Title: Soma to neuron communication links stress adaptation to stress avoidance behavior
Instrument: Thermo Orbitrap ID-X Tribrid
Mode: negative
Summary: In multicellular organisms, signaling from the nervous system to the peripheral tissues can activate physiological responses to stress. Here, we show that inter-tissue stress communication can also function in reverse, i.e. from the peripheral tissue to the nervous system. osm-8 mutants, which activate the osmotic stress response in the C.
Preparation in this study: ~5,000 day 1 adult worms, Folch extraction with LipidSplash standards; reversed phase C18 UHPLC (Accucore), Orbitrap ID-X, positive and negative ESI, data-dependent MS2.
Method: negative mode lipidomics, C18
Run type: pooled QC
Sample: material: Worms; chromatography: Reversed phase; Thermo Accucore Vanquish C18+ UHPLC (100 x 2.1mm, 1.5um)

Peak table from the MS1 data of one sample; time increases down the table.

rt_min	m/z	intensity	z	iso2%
10.57	828.523	5.5e4	-	-
10.59	776.523	1.9e5	1	-
10.59	499.473	1.7e5	-	-
10.59	814.559	1.2e5	1	-
10.59	415.306	4.9e4	-	-
10.62	323.150	5.9e4	-	-
10.62	409.332	5.0e4	-	-
10.62	499.364	4.3e4	-	-
10.64	778.538	2.7e5	1	-
10.64	885.548	2.0e5	1	-
10.64	795.646	1.1e5	-	-
10.64	688.491	1.1e5	1	-
10.64	257.212	5.8e4	-	-
10.64	388.205	5.2e4	-	-
10.64	290.132	4.5e4	-	-
10.64	254.220	4.5e4	-	-
10.64	309.134	4.3e4	-	-
10.67	410.363	3.3e5	1	-
10.67	878.652	8.8e4	-	-
10.67	831.549	5.3e4	-	-
10.67	469.244	4.8e4	-	-
10.69	782.533	5.9e4	-	-
10.69	872.562	5.8e4	-	-
10.69	349.186	5.1e4	-	-
10.69	281.176	4.4e4	-	-
10.69	295.155	4.2e4	-	-
10.72	671.546	2.0e5	1	-
10.72	707.489	9.9e4	1	-
10.72	754.537	9.5e4	1	-
10.72	743.486	8.4e4	-	-
10.72	798.528	7.0e4	-	-
10.74	737.512	1.4e5	-	-
10.74	662.476	8.6e4	-	-
10.74	305.124	5.0e4	-	-
10.74	353.342	4.4e4	-	-
10.77	744.518	1.9e5	1	-
10.77	369.155	7.5e4	-	-
10.77	416.237	5.5e4	-	-
10.77	491.213	4.4e4	-	-
10.79	770.533	3.1e5	1	-
10.79	747.517	1.6e5	1	42
10.79	898.578	1.4e5	1	-
10.79	820.510	7.8e4	-	-
10.79	664.396	6.8e4	-	-
10.79	465.234	4.6e4	-	-
10.79	376.205	4.3e4	-	-
10.82	375.238	7.0e4	-	-
10.82	402.221	5.1e4	-	-
10.82	411.202	4.9e4	-	-
10.84	792.553	3.6e5	1	-
10.84	836.543	5.6e4	-	-
10.84	543.317	4.5e4	-	-
10.87	447.187	5.6e4	-	-
10.90	832.510	2.9e5	1	20
10.90	808.512	7.0e4	-	-
10.92	861.549	1.0e5	1	-
10.92	784.549	4.8e4	-	-
10.95	840.575	4.0e5	1	18
10.95	682.282	2.4e5	1	-
10.95	685.257	8.9e4	-	-
10.97	948.593	1.3e5	-	-
10.97	824.544	6.2e4	-	-
10.97	598.505	5.9e4	-	-
11.00	425.400	9.3e4	-	-
11.00	791.563	6.2e4	-	-
11.02	700.323	3.3e5	1	-
11.02	778.538	8.4e4	-	-
11.02	651.251	7.7e4	-	-
11.02	416.021	6.0e4	-	-
11.02	281.176	4.4e4	-	-
11.05	716.523	7.6e4	-	-
11.05	804.553	6.9e4	-	-
11.05	744.554	5.1e4	-	-
11.07	699.496	2.7e5	1	-
11.07	864.574	1.6e5	1	-
11.10	960.593	2.7e5	1	20
11.10	385.295	6.9e4	-	-
11.10	325.275	6.0e4	-	-
11.10	589.286	4.4e4	-	-
11.10	507.280	4.4e4	-	-
11.10	270.215	4.3e4	-	-
11.12	515.249	6.1e4	-	-
11.12	881.565	6.0e4	-	-
11.12	339.217	5.2e4	-	-
11.15	664.396	2.7e5	1	-
11.15	657.473	1.5e5	1	-
11.15	812.544	1.3e5	1	-
11.15	256.200	8.3e4	-	-
11.15	455.265	5.9e4	-	-
11.15	270.252	4.4e4	-	-
11.18	662.476	2.5e5	1	-
11.18	365.267	4.9e4	-	-
11.18	559.276	4.8e4	-	-
11.18	395.192	4.7e4	-	-
11.18	744.518	4.6e4	-	-
11.20	936.594	1.4e5	1	-
11.20	457.317	4.9e4	-	-
11.20	465.234	4.8e4	-	-
11.23	898.577	9.8e4	1	-
11.23	301.093	4.8e4	-	-
11.23	344.179	4.2e4	-	-
11.25	746.512	2.6e5	1	-
11.25	742.538	1.5e5	1	-
11.25	832.510	1.1e5	-	-
11.28	778.559	3.1e5	1	-
11.28	775.596	1.4e5	1	-
11.28	683.489	1.0e5	1	-
11.28	469.317	4.3e4	-	-
11.30	796.549	4.9e4	-	-
11.30	467.337	4.9e4	-	-
11.30	409.332	4.7e4	-	-
11.30	513.306	4.7e4	-	-
11.30	429.322	4.5e4	-	-
11.30	425.218	4.2e4	-	-
11.33	1472.069	9.2e4	1	38
11.33	299.259	6.7e4	-	-
11.33	845.565	5.1e4	-	-
11.33	473.311	4.4e4	-	-
11.35	563.468	1.6e5	1	-
11.38	651.251	5.2e4	-	-
11.40	924.593	2.2e5	1	-
11.40	389.254	4.6e4	-	-
11.43	792.554	2.5e5	1	-
11.43	770.533	1.4e5	1	-
11.43	587.489	9.4e4	-	-
11.43	757.501	8.2e4	-	-
11.43	603.302	4.4e4	-	-
11.45	369.264	9.4e4	-	-
11.45	886.578	8.2e4	1	-
11.45	462.242	7.6e4	-	-
11.45	531.244	5.6e4	-	-
11.48	353.342	2.7e5	1	-
11.48	375.166	2.3e5	-	-
11.48	770.495	5.2e4	-	-
11.48	455.301	4.8e4	-	-
11.51	758.533	1.6e5	1	-
11.51	808.548	1.6e5	1	-
11.51	290.132	4.6e4	-	-
11.51	533.333	4.6e4	-	-
11.51	513.270	4.5e4	-	-
11.53	790.538	9.4e4	-	-
11.53	824.543	9.0e4	-	-
11.53	819.550	6.6e4	-	-
11.53	476.258	5.1e4	-	-
11.53	545.260	5.0e4	-	-
11.56	761.533	7.5e4	-	-
11.56	341.124	6.3e4	-	-
11.56	1484.069	5.2e4	1	-
11.58	898.577	2.6e5	1	15
11.58	802.559	1.1e5	1	-
11.58	676.491	4.9e4	-	-
11.61	655.551	3.3e5	1	-
11.63	775.532	5.4e4	-	-
11.66	555.384	2.8e5	1	-
11.66	880.606	2.6e5	1	-
11.66	748.528	9.2e4	-	-
11.66	820.510	6.7e4	-	-
11.66	376.169	4.7e4	-	-
11.66	257.240	4.7e4	-	-
11.66	826.559	4.6e4	-	-
11.68	780.553	9.4e4	1	-
11.68	773.533	9.0e4	-	-
11.68	788.589	7.5e4	-	-
11.68	725.512	5.7e4	-	-
11.68	457.317	4.4e4	-	-
11.68	448.227	4.3e4	-	-
11.71	742.538	1.5e5	-	-
11.71	669.530	1.1e5	-	-
11.71	924.594	7.9e4	-	-
11.71	365.267	7.0e4	-	-
11.71	782.533	5.6e4	-	-
11.71	289.998	5.5e4	-	-
11.71	835.511	5.0e4	-	-
11.73	660.541	3.3e5	1	-
11.73	643.551	3.1e5	1	-
11.73	645.473	1.5e5	-	-
11.73	719.582	1.2e5	-	-
11.73	633.522	1.2e5	-	-
11.73	936.593	1.2e5	-	-
11.73	657.597	9.6e4	-	-
11.73	858.526	7.2e4	-	-
11.73	429.176	6.5e4	-	-
11.73	687.496	6.0e4	-	-
11.73	393.213	4.8e4	-	-
11.73	485.348	4.8e4	-	-
11.73	389.145	4.2e4	-	-
11.76	614.536	1.2e5	-	-
11.76	674.520	8.3e4	-	-
11.76	640.552	7.7e4	-	-
11.76	339.181	7.4e4	-	-
11.76	485.275	6.8e4	-	-
11.76	331.212	6.1e4	-	-
11.76	258.106	5.9e4	-	-
11.76	281.103	4.8e4	-	-
11.76	478.237	4.7e4	-	-
11.78	657.531	2.7e5	1	-
11.78	713.512	2.3e5	-	-
11.78	355.212	8.2e4	-	-
11.78	515.322	7.6e4	-	-
11.78	469.353	6.4e4	-	-
11.78	434.211	6.0e4	-	-
11.78	258.143	5.0e4	-	-
11.78	587.307	4.2e4	-	-
11.81	1424.152	7.3e4	-	-
11.81	654.531	6.9e4	-	-
11.81	372.210	4.8e4	-	-
11.84	797.603	1.5e5	1	-
11.84	733.561	7.4e4	-	-
11.84	499.327	4.6e4	-	-
11.84	439.379	4.5e4	-	-
11.86	529.447	2.3e5	1	-
11.86	730.538	1.3e5	1	-
11.86	339.254	7.1e4	-	-
11.86	811.669	6.3e4	-	-
11.86	429.322	5.3e4	-	-
11.86	261.170	5.0e4	-	-
11.86	409.332	4.7e4	-	-
11.89	800.544	3.5e5	1	-
11.89	893.623	2.2e5	1	-
11.89	439.306	4.9e4	-	-
11.89	260.158	4.5e4	-	-
11.91	709.504	6.7e4	1	-
11.91	545.333	4.3e4	-	-
11.91	589.286	4.2e4	-	-
11.94	761.533	1.4e5	1	-
11.94	587.489	7.4e4	-	-
11.94	758.533	6.7e4	-	-
11.96	671.489	3.4e5	1	13
11.96	377.218	1.0e5	-	-
11.96	416.237	5.5e4	-	-
11.96	381.191	4.2e4	-	-
11.99	796.510	1.1e5	-	-
11.99	424.379	9.5e4	-	-
11.99	455.337	6.4e4	-	-
11.99	415.161	4.9e4	-	-
12.01	808.549	2.5e5	1	-
12.01	950.608	1.3e5	1	-
12.01	257.212	6.2e4	-	-
12.01	559.312	5.8e4	-	-
12.01	267.160	5.3e4	-	-
12.01	455.374	5.2e4	-	-
12.04	325.311	4.6e4	-	-
12.06	367.285	8.1e4	-	-
12.06	503.213	5.3e4	-	-
12.06	485.312	5.0e4	-	-
12.06	388.205	4.8e4	-	-
12.09	1482.054	9.1e4	-	-
12.09	962.609	8.4e4	-	-
12.09	603.448	8.3e4	-	-
12.09	301.093	5.3e4	-	-
12.09	415.306	5.2e4	-	-
12.09	605.317	4.9e4	-	-
12.11	697.504	2.0e5	-	-
12.11	822.526	1.7e5	1	-
12.11	559.348	5.6e4	-	-
12.14	585.485	8.3e4	-	-
12.14	390.185	7.0e4	-	-
12.14	522.488	6.9e4	-	-
12.17	764.523	2.5e5	1	-
12.19	780.554	8.3e4	-	-
12.19	784.511	6.7e4	-	-
12.19	557.296	4.9e4	-	-
12.22	854.590	2.5e5	-	-
12.22	509.260	4.6e4	-	-
12.22	471.296	4.5e4	-	-
12.24	700.373	1.0e5	1	-
12.24	772.549	7.7e4	-	-
12.24	820.549	4.4e4	-	-
12.27	796.510	9.9e4	1	-
12.29	778.538	9.6e4	1	-
12.29	792.554	9.0e4	-	-
12.29	748.528	6.0e4	-	-
12.29	290.132	4.7e4	-	-
12.32	892.606	1.3e5	1	-
12.32	471.332	4.9e4	-	-
12.32	751.528	4.6e4	-	-
12.34	758.533	1.5e5	1	-
12.34	1486.085	1.4e5	1	52
12.34	830.549	6.7e4	-	-
12.37	728.523	3.8e5	1	-
12.37	784.549	3.2e5	1	-
12.37	788.545	1.8e5	1	-
12.37	816.575	1.5e5	1	-
12.37	420.232	5.3e4	-	-
12.37	561.328	5.3e4	-	-
12.39	830.632	7.1e4	-	-
12.39	401.290	5.1e4	-	-
12.39	814.559	4.9e4	-	-
12.39	273.978	4.5e4	-	-
12.42	912.593	3.0e5	1	18
12.42	657.531	9.0e4	-	-
12.42	833.566	7.5e4	1	-
12.42	367.249	6.8e4	-	-
12.42	815.620	4.8e4	-	-
12.44	787.548	2.0e5	-	-
12.44	443.410	1.1e5	-	-
12.47	894.621	1.9e5	1	-
12.47	760.527	1.3e5	1	27
12.47	676.491	8.2e4	-	-
12.47	834.526	6.0e4	-	-
12.47	270.252	5.0e4	-	-
12.47	274.101	4.5e4	-	-
12.49	417.213	2.7e5	-	-
12.49	794.569	2.1e5	1	-
12.49	767.603	2.0e5	1	-
12.49	297.047	1.6e5	-	-
12.49	806.569	1.4e5	1	-
12.49	314.077	8.0e4	-	-
12.49	315.075	6.9e4	-	-
12.49	369.228	5.8e4	-	-
12.49	357.264	5.8e4	-	-
12.49	405.249	4.9e4	-	-
12.49	325.311	4.7e4	-	-
12.49	389.145	4.6e4	-	-
12.52	723.520	2.1e5	1	-
12.52	826.559	1.1e5	1	-
12.52	483.369	5.2e4	-	-
12.52	587.307	4.9e4	-	-
12.55	411.202	6.7e4	-	-
12.55	281.176	4.8e4	-	-
12.55	543.317	4.6e4	-	-
12.55	453.358	4.4e4	-	-
12.57	843.594	1.5e5	-	-
12.57	373.223	1.2e5	-	-
12.57	345.228	1.0e5	-	-
12.57	764.562	9.5e4	-	-
12.57	764.486	7.3e4	-	-
12.57	701.512	7.2e4	-	-
12.57	529.265	7.2e4	-	-
12.57	446.247	5.0e4	-	-
12.57	507.281	4.9e4	-	-
12.57	448.227	4.7e4	-	-
12.57	577.286	4.5e4	-	-
12.57	589.359	4.2e4	-	-
12.60	846.525	4.0e5	1	-
12.60	443.247	3.2e5	1	-
12.60	808.549	2.4e5	1	-
12.60	473.283	1.5e5	1	-
12.60	863.564	1.4e5	1	-
12.60	792.575	1.2e5	-	-
12.60	589.323	5.9e4	-	-
12.60	346.158	5.6e4	-	-
12.60	391.233	5.5e4	-	-
12.60	476.258	5.2e4	-	-
12.60	253.181	4.7e4	-	-
12.60	513.270	4.7e4	-	-
12.60	373.259	4.5e4	-	-
12.60	270.215	4.3e4	-	-
12.62	820.615	1.7e5	-	-
12.62	864.611	1.4e5	1	-
12.62	917.601	1.2e5	-	-
12.62	441.322	6.6e4	-	-
12.62	573.328	6.0e4	-	-
12.62	577.323	6.0e4	-	-
12.62	505.229	5.7e4	-	-
12.62	499.291	5.6e4	-	-
12.62	399.311	4.4e4	-	-
12.62	469.244	4.2e4	-	-
12.62	309.280	4.2e4	-	-
12.65	798.564	1.2e5	1	-
12.65	435.259	6.5e4	-	-
12.65	387.275	6.3e4	-	-
12.65	499.327	4.3e4	-	-
12.65	479.249	4.2e4	-	-
12.65	372.174	4.2e4	-	-
12.67	257.239	5.7e4	-	-
12.67	507.244	5.4e4	-	-
12.67	485.312	4.8e4	-	-
12.67	283.256	4.4e4	-	-
12.70	720.354	3.7e5	1	-
12.70	962.609	1.5e5	1	-
12.70	822.526	7.7e4	-	-
12.70	713.512	6.4e4	-	-
12.70	443.301	5.5e4	-	-
12.70	416.021	4.6e4	-	-
12.70	437.239	4.2e4	-	-
12.72	786.564	1.0e5	1	-
12.72	685.562	9.3e4	-	-
12.75	848.537	1.0e5	1	-
12.75	784.510	6.1e4	-	-
12.75	416.237	5.2e4	-	-
12.75	404.200	4.9e4	-	-
12.75	821.637	4.7e4	-	-
12.77	395.192	4.8e4	-	-
12.80	543.463	3.1e5	1	-
12.80	894.622	2.0e5	1	-
12.80	365.267	6.6e4	-	-
12.83	334.159	6.2e4	-	-
12.83	289.998	4.9e4	-	-
12.83	409.332	4.2e4	-	-
12.85	788.543	3.0e5	1	15
12.85	685.504	1.4e5	-	-
12.85	722.512	1.3e5	-	-
12.85	413.181	9.0e4	-	-
12.85	950.609	4.6e4	-	-
12.85	302.169	4.6e4	-	-
12.88	1458.053	9.7e4	1	-
12.88	760.550	8.5e4	1	-
12.88	531.244	5.7e4	-	-
12.88	465.234	5.6e4	-	-
